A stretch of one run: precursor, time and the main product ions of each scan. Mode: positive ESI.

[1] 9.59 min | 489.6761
268.0957 ... 0.215
305.0797 ... 0.189
314.0852 ... 0.129
319.0955 ... 0.511
328.1008 ... 0.296
333.1112 ... 0.747
342.1167 ... 0.406
343.1197 ... 0.037
370.0950 ... 0.052
489.6771 ... 1.000

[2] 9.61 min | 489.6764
268.0955 ... 0.219
305.0797 ... 0.182
314.0847 ... 0.130
319.0950 ... 0.536
328.1003 ... 0.336
333.1107 ... 0.763
342.1160 ... 0.447
370.0945 ... 0.048
489.6762 ... 1.000

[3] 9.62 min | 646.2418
333.1110 ... 0.116
336.1190 ... 1.000
489.6758 ... 0.136

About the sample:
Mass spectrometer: impact II
Run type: standard
Material: test mix of amitriptyline, sulfamethazine, sulfamethizole, sulfachloropyridazine, sulfadimethoxine, coumarin-314
Study: Burkholderia trimethoprim SCFM2vsLB
